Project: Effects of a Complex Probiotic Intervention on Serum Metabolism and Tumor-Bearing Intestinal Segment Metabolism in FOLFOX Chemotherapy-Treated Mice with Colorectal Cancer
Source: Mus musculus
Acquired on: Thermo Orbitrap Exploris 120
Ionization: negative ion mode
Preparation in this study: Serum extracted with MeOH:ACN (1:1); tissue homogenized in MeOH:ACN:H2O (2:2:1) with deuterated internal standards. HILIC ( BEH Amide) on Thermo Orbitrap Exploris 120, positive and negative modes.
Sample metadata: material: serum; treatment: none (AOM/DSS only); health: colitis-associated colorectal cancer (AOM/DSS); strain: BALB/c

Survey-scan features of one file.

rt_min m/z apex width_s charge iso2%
3.76 291.062 3.3e4 3 - -
3.76 285.270 3.3e4 13 - -
3.76 328.236 3.2e4 14 - -
3.76 160.061 3.2e4 4 - -
3.76 162.982 3.2e4 4 - -
3.76 246.013 3.1e4 9 - -
3.76 329.248 3.0e4 5 - -
3.76 116.035 3.0e4 5 - -
3.76 413.104 2.8e4 6 - -
3.76 259.091 2.7e4 6 - -
3.76 257.938 2.6e4 5 - -
3.76 209.045 2.5e4 6 - -
3.76 297.279 2.5e4 7 - -
3.76 112.988 2.4e4 3 - -
3.77 193.035 7.8e5 3 1 -
3.77 299.096 5.1e5 3 1 -
3.77 131.034 5.1e5 3 - -
3.77 258.070 1.9e5 3 - -
3.77 231.059 1.9e5 3 - -
3.77 200.056 1.6e5 3 - -
3.77 285.070 1.6e5 3 - -
3.77 269.248 1.0e5 7 1 -
3.77 129.019 9.2e4 6 - -
3.77 224.068 9.0e4 3 - -
3.77 173.009 6.3e4 6 - -
3.77 241.043 5.5e4 4 - -
3.77 71.014 5.3e4 4 - -
3.77 186.038 4.3e4 9 - -
3.77 206.021 4.3e4 3 - -
3.77 304.079 4.1e4 3 - -
3.77 170.045 3.4e4 3 - -
3.77 144.027 3.4e4 4 - -
3.77 223.027 3.1e4 5 - -
3.77 229.043 2.8e4 9 - -
3.77 231.036 2.6e4 10 - -
3.77 361.073 2.4e4 6 - -
3.78 189.012 6.9e5 6 1 -
3.78 188.056 6.6e5 3 - -
3.78 216.023 3.5e5 7 - -
3.78 201.996 2.9e5 4 - -
3.78 249.015 6.8e4 11 - -
3.78 278.012 5.8e4 3 - -
3.78 213.049 3.2e4 6 - -
3.79 121.032 7.7e5 4 - -
3.79 418.119 7.0e4 2 - -
3.79 311.074 4.2e4 3 - -
3.79 331.049 3.9e4 4 - -
3.79 221.004 3.4e4 3 - -
3.79 495.055 2.9e4 5 - -
3.79 220.007 2.7e4 17 - -
3.80 142.051 1.1e5 3 - -
3.80 254.015 8.5e4 20 - -
3.80 240.036 4.1e4 2 - -
3.80 410.986 4.0e4 19 - -
3.80 146.973 2.7e4 18 - -
3.80 263.012 2.5e4 19 - -
3.80 320.047 2.4e4 19 - -
3.82 214.048 9.8e5 3 1 -
3.82 118.051 2.4e5 8 - -
3.82 299.025 6.9e4 3 - -
3.82 296.051 4.9e4 3 - -
3.82 328.983 3.7e4 19 - -
3.82 330.031 3.7e4 19 - -
3.82 382.099 3.1e4 3 - -
3.82 492.990 2.8e4 5 - -
3.83 174.040 4.5e5 3 - -
3.83 342.139 7.5e4 6 - -
3.83 502.100 2.4e4 5 - -
3.83 427.018 2.4e4 6 - -
3.84 174.088 6.5e5 8 1 -
3.84 259.065 2.3e5 8 1 -
3.84 404.104 2.2e5 5 1 -
3.84 131.082 2.0e5 8 1 -
3.84 256.091 8.9e4 9 - -
3.84 425.122 6.0e4 19 - -
3.84 401.129 5.3e4 3 - -
3.84 196.070 4.6e4 6 - -
3.84 420.097 4.0e4 5 - -
3.84 278.073 3.5e4 8 - -
3.84 371.165 3.2e4 5 - -
3.84 360.076 2.6e4 6 - -
3.84 442.079 2.5e4 5 - -
3.84 424.143 2.4e4 8 - -
3.87 147.030 9.6e4 8 - -
3.87 349.183 3.1e4 5 - -
3.88 146.046 1.6e6 3 1 1
3.88 152.059 8.7e5 3 - -
3.88 231.023 3.2e5 3 1 -
3.88 237.037 1.6e5 3 - -
3.88 237.083 1.5e5 7 1 -
3.88 173.056 1.2e5 4 - -
3.88 250.030 8.1e4 5 - -
3.88 359.044 7.9e4 3 - -
3.88 315.080 7.3e4 2 - -
3.88 365.058 6.7e4 2 - -
3.88 168.027 6.5e4 4 - -
3.88 321.094 6.5e4 2 - -
3.88 343.076 6.1e4 3 - -
3.88 624.144 6.1e4 3 - -
3.88 337.062 5.5e4 3 - -
3.88 343.123 4.6e4 3 - -
3.88 365.104 4.3e4 4 - -
3.88 256.044 4.3e4 5 - -
3.88 314.096 4.1e4 3 - -
3.88 349.137 2.8e4 3 - -
3.88 320.110 2.8e4 2 - -
3.88 336.078 2.7e4 4 - -
3.89 416.178 9.3e4 2 - -
3.89 332.033 3.8e4 6 - -
3.89 236.004 3.4e4 19 - -
3.89 307.114 3.4e4 5 - -
3.89 160.025 2.7e4 4 - -
3.95 300.085 3.3e5 3 - -
3.95 226.048 3.0e5 2 - -
3.95 322.067 4.6e4 2 - -
3.95 404.069 2.7e4 5 - -
3.96 426.960 2.7e4 13 - -
3.97 217.082 5.1e4 5 - -
3.97 160.061 3.8e4 5 - -
4.00 563.182 2.3e4 5 - -
4.01 386.032 1.4e5 3 - -
4.01 239.114 1.1e5 4 1 -
4.01 345.015 4.5e4 19 - -
4.01 324.092 3.8e4 4 - -
4.01 408.015 2.5e4 2 - -
4.03 167.931 3.2e4 19 - -
4.03 147.963 2.9e4 19 - -
4.04 387.025 3.6e4 19 - -
4.04 162.939 3.6e4 15 - -
4.04 232.978 3.2e4 19 - -
4.04 262.955 2.5e4 14 - -
4.06 225.099 1.4e5 4 - -
4.06 247.093 3.4e4 4 - -
4.06 146.960 2.8e4 5 - -
4.07 172.957 1.9e5 20 - -
4.07 344.957 2.8e4 19 - -
4.07 146.959 2.8e4 11 - -
4.07 508.963 2.5e4 12 - -
4.10 203.067 6.2e4 6 - -
4.11 302.965 2.8e4 7 - -
4.12 195.926 1.5e6 3 - -
4.12 236.883 1.3e6 2 - -
4.12 176.916 1.1e6 3 - -
4.12 254.893 8.8e5 3 - -
4.12 97.959 6.1e5 3 - -
4.12 292.894 3.6e5 2 - -
4.12 118.942 2.8e5 4 - -
4.12 314.859 2.6e5 5 - -
4.12 79.957 2.3e5 3 - -
4.12 218.904 2.2e5 3 - -
4.12 238.879 1.6e5 5 - -
4.12 130.087 1.6e5 12 - -
4.12 458.802 1.5e5 3 - -
4.12 275.020 1.5e5 3 - -
4.12 123.902 1.2e5 6 - -
4.12 196.910 6.7e4 3 - -
4.12 147.946 6.5e4 6 - -
4.12 104.035 5.8e4 13 - -
4.12 294.886 5.3e4 3 - -
4.12 309.279 4.2e4 5 - -
4.12 129.055 3.7e4 6 - -
4.12 220.178 3.7e4 8 - -
4.12 307.263 3.5e4 7 - -
4.12 203.022 3.2e4 6 - -
4.12 157.123 3.1e4 5 - -
4.12 212.834 3.0e4 6 - -
4.12 122.024 3.0e4 10 - -
4.12 137.024 2.9e4 5 - -
4.12 110.024 2.8e4 5 - -
4.12 131.071 2.7e4 9 - -
4.12 242.079 2.5e4 11 - -
4.14 141.016 1.6e6 7 - -
4.14 336.857 1.3e6 4 - -
4.14 259.838 1.0e6 3 - -
4.14 456.806 7.5e5 3 - -
4.14 472.780 4.6e5 3 - -
4.14 179.882 3.8e5 3 - -
4.14 314.876 3.8e5 3 - -
4.14 352.831 3.4e5 3 - -
4.14 103.040 3.2e5 6 - -
4.14 232.882 2.7e5 3 - -
4.14 73.029 2.5e5 5 - -
4.14 198.918 2.1e5 3 - -
4.14 88.040 2.0e5 5 - -
4.14 116.071 1.9e5 6 - -
4.14 474.777 1.3e5 3 - -
4.14 112.051 1.3e5 7 - -
4.14 338.853 1.3e5 3 - -
4.14 112.985 1.1e5 5 - -
4.14 578.751 1.0e5 3 - -
4.14 113.024 1.0e5 6 - -
4.14 178.963 9.2e4 3 - -
4.14 114.056 9.0e4 7 - -
4.14 488.754 8.8e4 3 - -
4.14 102.056 8.7e4 5 - -
4.14 156.926 6.8e4 3 - -
4.14 125.900 6.5e4 5 - -
4.14 90.009 6.2e4 5 - -
4.14 111.020 6.2e4 7 - -
4.14 75.008 5.9e4 5 - -
